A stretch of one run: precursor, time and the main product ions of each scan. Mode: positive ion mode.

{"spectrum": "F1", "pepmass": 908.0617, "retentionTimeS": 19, "peakList": {"89.0558": 12, "133.0820": 37, "177.1039": 28, "221.1272": 15, "353.2078": 16, "706.4044": 9, "899.5073": 100, "900.0081": 14, "905.1568": 14, "905.6223": 8}}

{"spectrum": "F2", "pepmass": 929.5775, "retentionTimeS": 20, "peakList": {"133.0863": 2, "177.1109": 1, "630.5729": 1, "869.3481": 1, "912.4561": 2, "921.0649": 5, "921.1196": 1, "921.5487": 1, "926.5978": 2, "929.5739": 100}}

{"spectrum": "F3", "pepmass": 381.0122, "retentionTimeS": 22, "peakList": {"135.0034": 79, "217.0825": 40, "255.1364": 7, "299.0101": 100, "299.0910": 11, "299.1235": 11, "381.0107": 30}}

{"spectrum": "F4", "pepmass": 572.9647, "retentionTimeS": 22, "peakList": {"186.9948": 56, "244.9587": 24, "268.9970": 68, "408.9687": 49, "409.1928": 62, "490.9643": 56, "512.8962": 24, "513.1152": 29, "513.1840": 43, "572.9612": 100}}

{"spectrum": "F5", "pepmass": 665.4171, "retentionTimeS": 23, "peakList": {"89.0625": 1, "277.0499": 2, "358.2087": 1, "605.1172": 3, "605.1554": 1, "605.2526": 5, "647.3668": 2, "665.4189": 100}}

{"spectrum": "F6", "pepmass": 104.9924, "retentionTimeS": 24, "peakList": {"59.0709": 4, "61.0871": 5, "64.0155": 81, "104.9896": 100}}

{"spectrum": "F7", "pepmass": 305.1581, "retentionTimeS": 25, "peakList": {"88.1131": 33, "223.1435": 38, "232.1309": 100, "245.0908": 47, "261.1487": 24, "270.1536": 33, "270.1737": 37, "270.2114": 66, "288.1464": 34, "288.1883": 51}}

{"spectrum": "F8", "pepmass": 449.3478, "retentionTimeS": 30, "peakList": {"74.0979": 13, "376.2615": 11, "388.1873": 1, "449.3503": 100}}

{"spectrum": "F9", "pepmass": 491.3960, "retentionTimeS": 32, "peakList": {"116.1445": 34, "376.2513": 6, "408.2458": 2, "409.1626": 57, "450.1167": 2, "474.3358": 2, "491.3944": 100}}

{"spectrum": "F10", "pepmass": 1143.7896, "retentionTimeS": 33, "peakList": {"376.2606": 61, "393.2875": 100, "751.5118": 32, "768.5388": 94, "1143.7909": 29}}

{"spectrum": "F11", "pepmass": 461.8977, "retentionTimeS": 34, "peakList": {"86.0983": 23, "119.0875": 96, "120.0888": 40, "135.0858": 22, "147.0636": 15, "416.1738": 25, "416.2103": 100, "417.2161": 82, "429.1051": 26, "445.2076": 53}}

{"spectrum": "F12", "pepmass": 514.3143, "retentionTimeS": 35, "peakList": {"83.0878": 2, "100.1140": 14, "119.0866": 7, "135.0806": 1, "281.1378": 1, "415.2119": 14, "512.6821": 1, "514.3169": 100}}

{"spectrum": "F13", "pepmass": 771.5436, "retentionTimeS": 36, "peakList": {"376.2615": 40, "377.2638": 100, "378.2676": 96, "379.2703": 38, "393.2872": 21, "394.2909": 51, "395.2932": 54, "396.2944": 22, "754.5237": 25, "771.5468": 44}}

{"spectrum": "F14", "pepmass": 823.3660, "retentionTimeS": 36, "peakList": {"409.1638": 28, "437.1947": 100, "823.3652": 30}}

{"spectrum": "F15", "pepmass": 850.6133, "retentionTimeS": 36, "peakList": {"376.2608": 13, "475.3656": 100, "790.4683": 5, "850.6154": 11}}

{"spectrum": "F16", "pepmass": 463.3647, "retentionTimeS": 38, "peakList": {"88.1141": 61, "376.2602": 12, "463.3648": 100}}

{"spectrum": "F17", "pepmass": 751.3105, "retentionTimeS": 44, "peakList": {"337.1077": 20, "376.2629": 15, "437.1961": 100, "751.3184": 25}}

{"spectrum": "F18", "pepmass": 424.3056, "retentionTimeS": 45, "peakList": {"88.1124": 18, "105.0683": 19, "121.0643": 7, "133.0897": 4, "195.1186": 5, "239.1514": 46, "337.2257": 13, "407.1456": 100, "407.3393": 31, "424.3107": 43}}

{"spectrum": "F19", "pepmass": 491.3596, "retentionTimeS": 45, "peakList": {"100.1130": 7, "207.1154": 3, "224.1405": 3, "308.1979": 29, "374.2423": 24, "392.2568": 69, "491.3610": 100}}

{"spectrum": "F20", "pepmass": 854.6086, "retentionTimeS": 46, "peakList": {"88.1134": 5, "463.3662": 100, "479.3579": 61, "854.6174": 8}}

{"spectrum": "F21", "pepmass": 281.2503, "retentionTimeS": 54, "peakList": {"84.0822": 76, "95.0871": 79, "98.9768": 82, "100.9734": 100, "113.0695": 62, "147.1209": 60, "160.9928": 74, "194.9284": 69, "197.1030": 58, "239.1481": 71}}

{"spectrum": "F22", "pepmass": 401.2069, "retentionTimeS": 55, "peakList": {"59.0642": 35, "88.1135": 23, "89.1145": 11, "258.9648": 4, "265.2715": 7, "296.9612": 10, "340.9460": 3, "340.9821": 5, "341.2198": 3, "401.2097": 100}}

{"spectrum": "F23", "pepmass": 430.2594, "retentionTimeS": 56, "peakList": {"88.1138": 100, "333.2956": 4, "430.2600": 77}}

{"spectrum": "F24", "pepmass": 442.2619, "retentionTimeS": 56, "peakList": {"83.0861": 8, "88.1144": 7, "100.1135": 45, "181.9862": 4, "200.9883": 5, "230.2516": 3, "259.8513": 4, "425.2409": 16, "425.3281": 9, "442.2602": 100}}

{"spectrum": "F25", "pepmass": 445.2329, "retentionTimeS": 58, "peakList": {"59.0644": 100, "102.1266": 18, "103.1292": 18, "220.9738": 20, "280.9560": 15, "322.8315": 32, "333.0963": 33, "365.1403": 34, "427.3330": 28, "428.3884": 18}}

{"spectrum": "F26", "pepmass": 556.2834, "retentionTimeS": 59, "peakList": {"133.0854": 6, "177.1131": 6, "215.0427": 6, "257.1382": 12, "333.1266": 6, "371.2318": 21, "393.1453": 32, "433.1780": 14, "511.2283": 100, "556.2816": 72}}

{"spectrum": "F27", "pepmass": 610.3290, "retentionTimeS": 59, "peakList": {"100.1134": 9, "275.0680": 3, "355.0701": 4, "393.1520": 10, "433.1718": 3, "511.2250": 46, "610.3315": 100}}

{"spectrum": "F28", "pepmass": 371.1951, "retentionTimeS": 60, "peakList": {"59.0627": 53, "88.1116": 4, "268.2632": 100, "311.0033": 4, "312.2210": 8, "371.1963": 47}}

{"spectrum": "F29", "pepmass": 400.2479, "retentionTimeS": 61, "peakList": {"88.1139": 100, "264.2688": 9, "271.1543": 11, "382.2929": 6, "400.2511": 62}}

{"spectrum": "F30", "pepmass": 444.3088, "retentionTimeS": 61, "peakList": {"88.1112": 12, "102.1299": 24, "133.0844": 17, "185.1187": 17, "301.1463": 12, "315.1846": 34, "385.2222": 10, "399.2498": 23, "427.3066": 100, "427.3660": 10}}

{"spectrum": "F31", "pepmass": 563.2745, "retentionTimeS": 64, "peakList": {"59.0643": 6, "285.1628": 4, "285.1805": 4, "458.2115": 41, "466.3807": 15, "466.4152": 4, "476.2207": 32, "483.4025": 11, "483.4240": 4, "563.2734": 100}}

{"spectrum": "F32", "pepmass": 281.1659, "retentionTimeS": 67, "peakList": {"121.0292": 5, "122.0327": 6, "123.0355": 5, "149.0241": 66, "150.0278": 80, "151.0287": 100, "206.0924": 7, "207.0932": 13, "239.1520": 5, "281.1674": 35}}

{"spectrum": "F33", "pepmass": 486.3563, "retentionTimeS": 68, "peakList": {"88.1136": 36, "100.1131": 5, "399.2501": 7, "469.1720": 2, "469.3767": 2, "486.3571": 100}}

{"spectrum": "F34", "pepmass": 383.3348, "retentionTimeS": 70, "peakList": {"88.1169": 5, "176.1094": 6, "180.9813": 4, "218.9330": 8, "301.1423": 36, "322.9938": 13, "325.2246": 7, "325.2839": 6, "339.0064": 7, "383.3343": 100}}

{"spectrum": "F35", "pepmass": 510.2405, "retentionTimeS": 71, "peakList": {"119.0870": 7, "375.1372": 30, "415.1627": 7, "478.3423": 7, "493.2183": 100, "510.2420": 10}}

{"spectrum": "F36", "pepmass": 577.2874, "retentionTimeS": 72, "peakList": {"453.1887": 7, "472.1757": 40, "480.4094": 7, "490.1898": 7, "497.4230": 25, "517.3136": 8, "525.9009": 14, "547.2012": 12, "560.3829": 30, "577.2900": 100}}

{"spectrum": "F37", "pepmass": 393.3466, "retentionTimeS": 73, "peakList": {"302.1893": 5, "320.2598": 6, "376.2596": 100, "393.3485": 31}}

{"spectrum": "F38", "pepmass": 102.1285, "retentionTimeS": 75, "peakList": {"60.0477": 36, "60.0844": 30, "102.1297": 100}}

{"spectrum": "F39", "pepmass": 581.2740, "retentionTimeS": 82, "peakList": {"59.0625": 7, "457.1951": 3, "477.1978": 7, "501.3536": 8, "501.3773": 34, "520.1856": 7, "521.1713": 3, "521.3759": 6, "581.2813": 100}}

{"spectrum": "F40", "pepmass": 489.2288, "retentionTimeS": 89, "peakList": {"59.0602": 3, "105.0687": 32, "181.0553": 8, "197.0475": 6, "211.0558": 3, "211.0678": 14, "249.1221": 3, "429.2000": 13, "489.2280": 100}}

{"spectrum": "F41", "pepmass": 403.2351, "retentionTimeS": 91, "peakList": {"129.0214": 10, "185.0803": 11, "228.1379": 12, "259.1541": 11, "285.3021": 7, "329.1659": 13, "344.2975": 8, "345.3182": 16, "373.1935": 42, "403.2373": 100}}

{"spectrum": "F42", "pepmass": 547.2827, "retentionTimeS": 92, "peakList": {"59.0632": 11, "184.0740": 39, "185.0753": 12, "403.2360": 12, "467.4124": 20, "518.3173": 11, "529.3502": 28, "530.3771": 50, "545.6660": 14, "547.2830": 100}}

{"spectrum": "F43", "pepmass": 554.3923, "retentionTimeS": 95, "peakList": {"184.0735": 14, "478.3319": 7, "496.3418": 100, "554.3954": 14}}

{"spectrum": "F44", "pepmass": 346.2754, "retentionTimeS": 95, "peakList": {"88.1156": 4, "98.9851": 27, "174.9921": 12, "175.0066": 3, "176.9870": 4, "251.0030": 10, "252.9995": 20, "329.0091": 51, "329.0730": 9, "346.2738": 100}}

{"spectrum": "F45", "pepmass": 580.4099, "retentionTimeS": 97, "peakList": {"184.0730": 37, "522.3567": 100, "580.4111": 18}}

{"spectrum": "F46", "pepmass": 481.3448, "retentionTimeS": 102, "peakList": {"339.2903": 13, "340.2942": 100, "463.3024": 5}}

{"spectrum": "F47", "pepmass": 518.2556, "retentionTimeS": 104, "peakList": {"104.1077": 9, "313.2760": 7, "457.2055": 25, "459.2487": 100, "518.2605": 18}}

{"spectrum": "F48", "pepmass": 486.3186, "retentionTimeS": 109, "peakList": {"88.1091": 2, "161.0194": 3, "179.0281": 4, "339.2929": 6, "339.3074": 2, "363.3336": 5, "425.2617": 37, "443.2771": 40, "468.3144": 2, "486.3169": 100}}

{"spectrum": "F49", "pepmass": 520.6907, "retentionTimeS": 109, "peakList": {"184.0740": 37, "457.2055": 100, "458.2014": 30, "461.2492": 9, "475.2117": 25, "489.7772": 16, "490.2839": 21, "498.7872": 8, "499.2844": 20, "505.3368": 10}}

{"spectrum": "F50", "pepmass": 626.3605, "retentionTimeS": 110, "peakList": {"188.0944": 4, "276.0674": 4, "485.2598": 5, "542.3255": 77, "544.3359": 10, "572.3421": 10, "590.3409": 6, "590.3588": 8, "608.3603": 15, "626.3666": 100}}

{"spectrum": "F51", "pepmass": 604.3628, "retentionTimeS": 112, "peakList": {"88.1145": 16, "488.2908": 3, "507.4095": 2, "524.4427": 2, "524.4637": 8, "543.1874": 13, "544.3021": 1, "544.3265": 2, "587.4037": 4, "604.3625": 100}}

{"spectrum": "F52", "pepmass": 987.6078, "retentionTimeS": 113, "peakList": {"339.2899": 6, "367.2855": 21, "462.3015": 7, "480.3095": 35, "508.3038": 21, "987.6030": 100}}

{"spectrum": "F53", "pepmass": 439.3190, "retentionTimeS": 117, "peakList": {"88.1143": 4, "155.0104": 4, "266.2845": 19, "267.2881": 100, "284.2957": 8, "285.2982": 49, "319.1945": 5, "365.2639": 12, "421.2914": 53}}

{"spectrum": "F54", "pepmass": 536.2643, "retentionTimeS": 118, "peakList": {"161.9634": 4, "184.0778": 6, "415.1930": 63, "433.1985": 7, "476.2456": 100, "536.2684": 41}}

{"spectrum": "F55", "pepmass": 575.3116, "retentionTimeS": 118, "peakList": {"59.0614": 7, "442.3236": 3, "515.0912": 3, "515.2273": 12, "515.3378": 3, "517.3568": 4, "532.3257": 8, "533.3423": 3, "540.3995": 3, "575.3136": 100}}

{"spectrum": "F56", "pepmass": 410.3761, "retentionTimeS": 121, "peakList": {"59.0635": 28, "59.0767": 5, "88.1139": 2, "149.0257": 3, "280.2104": 2, "352.3268": 3, "393.2538": 3, "393.2720": 2, "393.2962": 5, "410.3742": 100}}

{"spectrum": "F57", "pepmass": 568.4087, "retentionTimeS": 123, "peakList": {"184.0738": 12, "492.3460": 7, "510.3559": 100, "568.4073": 18}}

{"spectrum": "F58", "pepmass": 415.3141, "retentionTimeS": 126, "peakList": {"295.1957": 100, "355.2156": 20}}

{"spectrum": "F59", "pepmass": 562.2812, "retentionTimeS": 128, "peakList": {"441.2087": 89, "502.2622": 100, "562.2812": 28}}

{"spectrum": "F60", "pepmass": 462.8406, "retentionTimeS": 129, "peakList": {"223.0708": 20, "281.0616": 22, "297.0913": 33, "343.1429": 40, "355.0822": 8, "402.2982": 26, "427.2999": 18, "430.0892": 9, "445.3434": 28, "446.1316": 100}}

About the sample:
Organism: Mus musculus
Sample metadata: enos background: +/+; health: control; material: sciatic nerve; genotype: db/m
Project: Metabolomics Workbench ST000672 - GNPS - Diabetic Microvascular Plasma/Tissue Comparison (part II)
